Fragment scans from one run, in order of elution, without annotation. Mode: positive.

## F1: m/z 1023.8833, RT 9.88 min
- DOMINANT: 992.768 1023.881
- INTERMEDIATE: 184.072 671.500 1005.885
- MINOR: 385.274 647.499 767.649 975.741

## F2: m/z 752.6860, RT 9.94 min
- DOMINANT: 88.112 369.349 682.609 723.637 752.686
- INTERMEDIATE: 367.335
- MINOR: 385.349 478.382 723.452 723.499

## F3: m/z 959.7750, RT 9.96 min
- DOMINANT: 623.502 959.775
- INTERMEDIATE: 337.274 599.502 647.502 927.741 944.768
- MINOR: 203.178 269.226 287.236

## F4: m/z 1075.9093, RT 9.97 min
- DOMINANT: 1075.909
- INTERMEDIATE: 184.072 1049.895
- MINOR: 685.477 769.652 793.661 795.673 959.788 1054.295 1057.919

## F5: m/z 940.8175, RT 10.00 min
- DOMINANT: 899.707 914.807 940.821
- INTERMEDIATE: 88.113
- MINOR: 577.514 601.515 603.530 641.515 899.782

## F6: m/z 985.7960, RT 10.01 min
- DOMINANT: 972.796 985.794
- INTERMEDIATE: 949.719
- MINOR: 59.062 626.518

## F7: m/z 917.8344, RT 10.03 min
- DOMINANT: 573.487 574.490 624.503 895.757
- INTERMEDIATE: 548.476 575.503 576.506 598.491 623.502 878.727

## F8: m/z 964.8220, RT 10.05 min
- DOMINANT: 946.773 964.824
- INTERMEDIATE: 88.113 624.504 625.509
- MINOR: 599.499 623.503 649.518 651.535 929.746

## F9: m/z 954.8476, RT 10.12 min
- DOMINANT: 911.777 954.841
- INTERMEDIATE: 102.128
- MINOR: 810.591 875.713 937.746

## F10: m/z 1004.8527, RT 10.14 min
- DOMINANT: 623.500 649.517 970.783 1004.858
- INTERMEDIATE: 102.128 625.518 953.755
- MINOR: 337.274 671.501 673.517

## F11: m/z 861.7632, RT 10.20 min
- DOMINANT: 858.749 861.758
- INTERMEDIATE: 561.484 563.501 599.501 840.816
- MINOR: 559.470 573.483 575.500 585.485

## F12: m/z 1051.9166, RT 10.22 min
- DOMINANT: 1051.913
- INTERMEDIATE: 184.073 951.739
- MINOR: 647.501 767.642 769.659 795.674 1048.538

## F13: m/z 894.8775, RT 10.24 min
- DOMINANT: 851.709 887.780
- MINOR: 581.834 582.839 583.841 614.893 615.901 786.605 887.297 888.297

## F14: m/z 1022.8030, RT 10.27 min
- DOMINANT: 996.795 1022.814
- INTERMEDIATE: 649.518 675.533
- MINOR: 651.529 673.517 701.547 979.768 996.943 1005.793

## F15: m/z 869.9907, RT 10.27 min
- DOMINANT: 782.568 783.570
- INTERMEDIATE: 184.072 549.489 603.539 782.545
- MINOR: 313.285 575.497 577.507 636.645

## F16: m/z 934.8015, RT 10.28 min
- DOMINANT: 913.794 916.847
- INTERMEDIATE: 910.780
- MINOR: 264.268 589.519 612.607 613.518 625.521 630.618 893.757

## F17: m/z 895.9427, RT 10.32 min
- DOMINANT: 549.486 551.500 575.501 623.503 808.581 879.741
- INTERMEDIATE: 577.520 597.484 603.534 625.524

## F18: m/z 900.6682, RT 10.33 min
- DOMINANT: 600.506 601.511 602.521 603.525 883.764
- INTERMEDIATE: 576.505 577.509 599.502 605.539 627.526

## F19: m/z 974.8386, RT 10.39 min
- DOMINANT: 625.517 627.532 653.548 675.532 957.787
- INTERMEDIATE: 339.289 629.547 651.532
- MINOR: 649.515 677.547

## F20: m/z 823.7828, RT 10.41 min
- DOMINANT: 524.474 549.487 550.491 578.522
- INTERMEDIATE: 369.352 523.471 551.503 552.506 577.518
- MINOR: 712.602

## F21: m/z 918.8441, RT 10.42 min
- DOMINANT: 613.892 614.896 918.847
- INTERMEDIATE: 88.113
- MINOR: 587.505 589.519 612.883 615.898 886.785

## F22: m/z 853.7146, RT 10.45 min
- DOMINANT: 369.351 853.725
- INTERMEDIATE: 688.598
- MINOR: 161.132 215.179 243.211 259.243 287.273 367.336 577.515

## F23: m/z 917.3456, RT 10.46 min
- DOMINANT: 612.883 613.890 917.341
- INTERMEDIATE: 611.879
- MINOR: 614.896 880.740 914.403

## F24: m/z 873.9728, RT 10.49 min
- DOMINANT: 575.502 577.517 601.517
- INTERMEDIATE: 603.532 857.757
- MINOR: 263.237 613.890 871.980

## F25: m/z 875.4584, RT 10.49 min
- DOMINANT: 575.501 576.504 577.516 578.519 601.516 602.520
- INTERMEDIATE: 603.534 604.535 858.761
- MINOR: 872.981

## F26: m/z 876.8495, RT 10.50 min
- DOMINANT: 575.501 576.505 577.509 578.520 579.523 602.520 603.524
- INTERMEDIATE: 601.518 605.539 859.763

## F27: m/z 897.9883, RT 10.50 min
- DOMINANT: 879.735 883.767
- INTERMEDIATE: 601.516
- MINOR: 551.500 577.517 599.500 603.532 625.515 627.539 881.762

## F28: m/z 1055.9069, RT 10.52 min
- DOMINANT: 785.604 1000.829 1055.907
- INTERMEDIATE: 653.548 757.612
- MINOR: 651.533 679.563 983.806 985.407 1001.437

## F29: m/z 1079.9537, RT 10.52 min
- DOMINANT: 1079.941
- INTERMEDIATE: 184.073 785.602 1000.828 1055.912
- MINOR: 421.198 477.260 533.321 653.548 757.612

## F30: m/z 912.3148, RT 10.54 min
- DOMINANT: 905.751 912.310
- INTERMEDIATE: 607.849 608.857 609.863
- MINOR: 591.532 610.869 611.875 612.882 613.513

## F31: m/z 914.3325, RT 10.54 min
- DOMINANT: 914.323
- INTERMEDIATE: 609.864 610.870 611.875 612.880
- MINOR: 608.858 613.887 615.529 912.310 912.794

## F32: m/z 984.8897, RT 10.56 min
- DOMINANT: 970.871 984.887
- INTERMEDIATE: 102.128

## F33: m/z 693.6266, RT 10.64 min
- DOMINANT: 370.356 371.359 372.362 693.628
- INTERMEDIATE: 369.352
- MINOR: 147.116 161.132 162.135 676.599

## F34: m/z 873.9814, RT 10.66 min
- DOMINANT: 551.503 577.519
- INTERMEDIATE: 850.784

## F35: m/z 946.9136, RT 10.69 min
- DOMINANT: 88.113 934.791
- MINOR: 943.840

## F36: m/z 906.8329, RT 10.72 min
- DOMINANT: 603.533 604.536 606.547 906.829
- INTERMEDIATE: 602.519 605.544 607.547 630.552
- MINOR: 578.520 903.817

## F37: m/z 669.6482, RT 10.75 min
- DOMINANT: 369.351 370.356 371.359 372.362
- MINOR: 147.117 161.132 162.135

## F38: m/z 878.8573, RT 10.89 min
- DOMINANT: 577.518 579.533 605.549
- MINOR: 549.486 551.501 810.599

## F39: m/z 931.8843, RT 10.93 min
- DOMINANT: 603.534 604.537 631.565 632.568
- INTERMEDIATE: 601.517 602.521 630.553 633.581 634.584 914.822

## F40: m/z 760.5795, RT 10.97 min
- DOMINANT: 383.366 760.581
- INTERMEDIATE: 184.073 706.646
- MINOR: 161.132 243.209 369.351 690.617

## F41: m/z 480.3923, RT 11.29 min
- DOMINANT: 88.113 89.116 480.394
- MINOR: 90.119 408.984 445.366 463.373

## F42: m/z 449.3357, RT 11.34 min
- DOMINANT: 397.382
- INTERMEDIATE: 59.062 391.284
- MINOR: 149.021 161.133 209.082 261.258 279.158 301.291 449.331

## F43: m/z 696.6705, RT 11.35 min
- DOMINANT: 369.352 397.383
- INTERMEDIATE: 327.229 478.388 581.543 696.660
- MINOR: 147.116 175.147 243.208 328.232

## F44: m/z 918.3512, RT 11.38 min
- DOMINANT: 613.890 918.349
- INTERMEDIATE: 579.532
- MINOR: 369.350 612.888 614.889 618.584 690.609 694.537

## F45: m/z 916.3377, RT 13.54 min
- DOMINANT: 611.879 612.885 916.340
- INTERMEDIATE: 613.891
- MINOR: 610.872 614.893

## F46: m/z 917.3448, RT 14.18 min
- DOMINANT: 612.884 917.345
- INTERMEDIATE: 613.890
- MINOR: 611.877 614.892

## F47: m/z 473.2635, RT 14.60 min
- DOMINANT: 413.264 473.264
- INTERMEDIATE: 59.062
- MINOR: 301.137 396.926 414.267 415.275

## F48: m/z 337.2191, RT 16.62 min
- DOMINANT: 59.061 84.082 208.965 236.140 250.981 252.969 254.149 276.960 279.091 320.284

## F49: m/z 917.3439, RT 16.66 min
- DOMINANT: 612.885 917.346
- INTERMEDIATE: 613.890
- MINOR: 611.878 614.893

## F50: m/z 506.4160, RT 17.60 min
- DOMINANT: 88.113 116.143 506.422
- MINOR: 102.129 359.991

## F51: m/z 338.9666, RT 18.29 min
- DOMINANT: 195.019 237.028 274.976 292.985 338.969
- INTERMEDIATE: 177.006 219.019 237.066
- MINOR: 98.976 198.986

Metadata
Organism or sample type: Mus musculus
Time: 10 months
Material: plasma
Treatment: maternal Western diet plus BPA
Data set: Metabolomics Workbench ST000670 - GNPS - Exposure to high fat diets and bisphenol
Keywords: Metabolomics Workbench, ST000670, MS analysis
